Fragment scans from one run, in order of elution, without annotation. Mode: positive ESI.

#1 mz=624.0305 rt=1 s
622.0285:100 540.0042:11 477.9873:4 558.0145:4 393.9684:3 475.9917:2 455.9848:2

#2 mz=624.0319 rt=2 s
622.0279:100 540.0042:11 477.9870:4 558.0133:3 475.9916:3 455.9853:3 393.9690:2

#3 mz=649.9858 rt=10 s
622.0277:100 602.0149:19 539.9789:16 450.8508:15 364.8623:14 322.8656:13 486.7476:13 477.9856:12 490.4472:12 535.2127:12 362.8390:12 253.1003:11 429.5197:11 475.9996:11 496.0297:11 428.1761:11 623.0442:11 622.1155:11 366.9066:10 404.4318:10 441.2132:10 458.9322:10

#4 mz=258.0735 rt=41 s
146.0936:100 197.1271:89 242.1493:85 132.1023:80 194.1184:77 192.1123:75 140.1078:72 178.0595:60 198.0825:50 126.0551:49 233.0924:49 186.0931:48 202.0880:41 119.0525:39 128.0682:39 171.0800:39 140.0674:38 215.0800:38 123.0395:38 101.0615:37 239.1442:37 180.0902:34

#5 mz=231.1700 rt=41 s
215.0931:100 200.0714:44 216.0956:20 172.0756:11 144.0822:8 215.0543:8 182.0577:8 137.0800:7 137.0606:6 138.0899:6 123.0521:6 184.1312:5 173.0811:5 202.0750:5 214.0858:5 168.1419:5 217.0983:5 185.0972:5 166.1241:5 216.0627:5 150.0916:4 169.0855:4

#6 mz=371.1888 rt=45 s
371.1907:100 353.1785:10 146.0923:8 200.1005:7 212.1025:7 226.1068:7 242.1127:6 269.1402:6 268.1310:6 146.1158:6 120.0809:5 270.1336:5 152.0709:5 355.1793:5 311.1678:5 225.1228:5 222.1105:5 354.1920:5 250.1209:4 241.1277:4 144.1024:4 101.0587:4

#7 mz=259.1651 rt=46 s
259.1630:100 101.0606:34 197.1284:34 158.0947:25 146.0924:21 170.0855:17 132.1022:16 200.1261:16 198.1155:15 187.0879:15 100.0802:15 148.0770:14 184.0775:14 244.1308:14 169.0841:13 144.0797:13 186.0867:13 156.1349:13 199.0713:12 244.0946:12 126.0931:11 216.1000:11

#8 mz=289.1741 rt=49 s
289.1734:100 225.1006:18 189.1237:16 107.0516:15 144.1024:14 214.0815:14 196.1082:13 271.1027:13 101.0615:13 178.0975:12 230.1223:12 100.0765:12 146.0914:10 274.1146:9 182.0907:9 230.0814:9 149.0718:9 229.1073:8 200.1028:8 215.0933:8 160.0842:8 244.0952:7

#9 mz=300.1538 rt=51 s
300.1546:100 264.1316:49 282.1419:49 194.0806:47 152.0450:37 236.0953:37 116.0713:35 178.0865:33 220.1066:33 222.0768:29 168.1176:28 208.1095:28 180.1000:28 152.0786:28 271.1187:28 164.0732:27 207.1044:27 298.1681:26 234.1289:26 156.1021:26 125.0716:25 167.0748:25

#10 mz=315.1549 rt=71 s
313.1732:100 271.1626:86 144.1024:66 180.1009:62 101.0591:57 218.0808:56 146.0953:56 223.1422:54 315.1561:54 136.0754:53 150.0930:50 208.0932:45 313.1198:43 250.1584:42 130.0870:41 170.1131:40 268.2060:37 164.1097:36 189.1000:35 298.1182:35 194.0784:35 200.0888:34

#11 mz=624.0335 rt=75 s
622.0291:100 540.0040:12 477.9880:5 558.0162:4 475.9919:3 455.9856:3 393.9688:3 624.0315:2 413.9747:2

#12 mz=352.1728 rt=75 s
352.1769:100 136.0751:65 295.1756:65 120.0809:61 350.1699:58 208.1275:57 236.1274:53 180.0948:53 190.1223:47 149.1090:46 192.1029:46 272.1357:36 100.0766:35 235.1099:35 176.0682:34 161.0996:34 225.1220:33 237.1143:32 172.1110:32 336.1604:31 218.1145:31 230.1211:31

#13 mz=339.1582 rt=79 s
221.0914:100 136.0758:84 175.0874:66 164.0711:59 149.0719:56 194.1129:53 239.1036:51 321.1519:51 176.1015:49 337.1759:46 235.1190:43 199.0271:42 323.1640:41 241.1187:41 144.0821:40 148.0765:40 205.0491:38 137.0763:36 120.0843:36 208.1017:36 238.1179:36 146.0884:35

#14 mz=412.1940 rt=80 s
412.1928:100 234.0721:81 286.1396:62 206.1169:49 136.0771:43 376.1696:42 410.1805:34 198.1143:33 191.1258:31 226.1040:30 269.1570:28 394.1826:28 130.0843:28 306.1223:27 211.1429:26 244.0571:26 152.0716:26 232.1131:25 162.0542:25 270.1481:25 298.1304:25 194.1293:24

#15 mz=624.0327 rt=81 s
622.0281:100 540.0044:11 477.9882:4 558.0166:3 624.0338:3 393.9679:2 475.9918:2 455.9855:2 415.9729:2

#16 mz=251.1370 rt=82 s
251.1368:100 133.0748:70 144.0783:63 193.1333:61 136.0763:60 233.1283:58 106.0648:57 120.0790:56 123.0931:55 178.0846:54 234.1239:49 130.0636:48 150.0587:46 149.0689:43 103.0517:42 206.1174:42 232.0930:40 121.0740:40 132.0668:38 170.0925:38 188.1071:36 126.0553:35

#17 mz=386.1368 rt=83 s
386.1352:100 299.1676:25 156.1018:23 368.1244:14 198.1107:12 276.0675:10 341.1779:9 101.0626:9 112.0757:9 294.0707:9 206.0826:9 222.1211:9 182.0578:8 165.0659:8 253.1182:8 343.1851:8 384.1488:8 279.1216:8 224.0997:8 168.0752:8 173.0903:8 384.1945:7

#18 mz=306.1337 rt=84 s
206.0820:100 188.0698:97 207.1131:78 304.1149:77 122.0244:72 306.1295:63 304.1590:62 189.0710:55 209.1297:36 262.1265:36 207.0768:36 144.0798:36 110.0632:34 186.1093:33 107.0477:31 245.1049:31 205.0908:30 254.0863:29 185.0828:28 221.0824:28 168.1049:28 211.0888:28

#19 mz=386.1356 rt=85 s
386.1380:100 156.1011:35 299.1707:32 188.0933:30 341.1783:26 370.1332:24 182.0590:23 200.0708:21 240.1017:19 154.0992:19 207.1128:19 194.1143:19 384.1801:18 181.0885:17 177.1026:16 223.1144:16 155.1210:15 322.1333:15 216.0734:15 272.0932:15 128.0718:14 186.0923:14

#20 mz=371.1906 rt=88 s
371.1898:100 283.1361:16 311.1676:12 200.1016:11 342.1639:10 138.0548:10 212.1034:10 210.1141:9 369.1800:9 129.1020:9 136.0754:8 369.2108:8 353.1639:8 164.1095:7 208.0951:7 242.1123:7 354.1762:7 313.1738:7 144.0992:6 194.0868:6 156.0788:6 206.0771:6

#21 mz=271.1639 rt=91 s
271.1626:100 186.0902:22 136.0755:18 109.0723:17 93.0577:15 128.1429:13 227.1203:13 179.1129:12 124.0753:12 134.0597:12 171.1138:11 120.0690:11 152.0685:10 169.0601:9 169.9897:9 163.0774:9 154.0858:8 110.0732:8 225.1572:8 165.0600:8 224.0987:8 126.0956:8

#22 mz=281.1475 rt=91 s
281.1476:100 279.1654:74 183.1086:58 136.0735:49 165.0544:48 233.1616:46 121.0776:45 263.1387:40 184.0626:38 147.0459:35 261.1113:34 163.1228:33 194.0839:32 216.1095:31 166.0855:30 220.1085:29 108.0442:29 149.0575:28 208.1029:28 262.1062:27 235.0747:27 235.1439:27

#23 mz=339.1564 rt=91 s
221.0925:100 239.0986:60 197.0238:47 193.0964:45 241.1184:40 149.0708:39 223.1092:37 164.0711:36 238.0819:35 225.1241:34 137.0737:33 121.0736:32 166.0844:32 337.1674:30 176.0775:26 237.1208:26 129.1047:26 152.0722:26 123.0447:24 134.0572:24 133.0785:23 96.0828:22

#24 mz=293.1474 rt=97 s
293.1487:100 136.0742:79 237.1247:48 247.1458:48 120.0785:46 114.0558:45 260.0974:40 103.0553:35 291.1354:32 96.0464:30 197.1010:30 116.0695:29 246.1272:26 217.1388:25 250.1206:25 186.0886:25 175.0773:24 136.1057:24 196.0962:24 129.1063:24 139.0376:24 219.1067:24

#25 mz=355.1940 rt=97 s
355.1950:100 353.1740:11 196.1018:10 152.1079:9 337.1837:9 255.1419:8 140.0735:8 110.0636:8 134.0617:8 112.0776:8 336.1559:8 210.1155:7 146.0919:7 136.0797:7 247.1394:7 197.0994:7 182.1223:6 129.0664:6 240.1212:6 207.1512:6 198.0765:6 303.1394:6

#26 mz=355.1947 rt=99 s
355.1960:100 353.1761:17 210.1129:9 208.0881:9 110.0708:9 152.0736:9 207.1459:9 255.1453:8 237.1268:8 178.0872:7 164.0726:7 112.0764:6 164.1052:6 182.1153:6 240.1173:6 154.0852:6 336.1527:6 215.1301:6 353.1087:6 176.0707:6 229.0884:6 129.0627:6

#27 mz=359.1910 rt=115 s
359.1935:100 168.1025:49 239.1022:48 140.0698:47 183.1121:45 357.1777:44 215.1363:42 199.1809:38 112.0772:38 182.1299:35 200.0999:35 129.0663:33 114.0548:32 247.1271:32 197.1278:31 196.0966:28 217.0374:28 162.0535:26 196.1443:26 199.0242:25 129.1030:24 178.0810:24

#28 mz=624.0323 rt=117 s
622.0284:100 540.0048:10 477.9879:4 558.0132:3 624.0320:3 475.9910:3 393.9694:3 455.9877:2

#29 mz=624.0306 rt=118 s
622.0283:100 540.0051:13 477.9879:4 558.0149:4 393.9688:3 475.9904:3 624.0307:3 455.9849:3

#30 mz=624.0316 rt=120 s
622.0280:100 540.0042:11 477.9872:6 558.0129:3 455.9864:3 624.0303:3 475.9920:3 393.9706:2

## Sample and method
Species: Homo sapiens
Acquired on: maXis
Preparation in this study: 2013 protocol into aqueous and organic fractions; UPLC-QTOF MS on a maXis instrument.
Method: aqueous extract, maXis
Material: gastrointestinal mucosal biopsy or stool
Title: Human dataset
Accession: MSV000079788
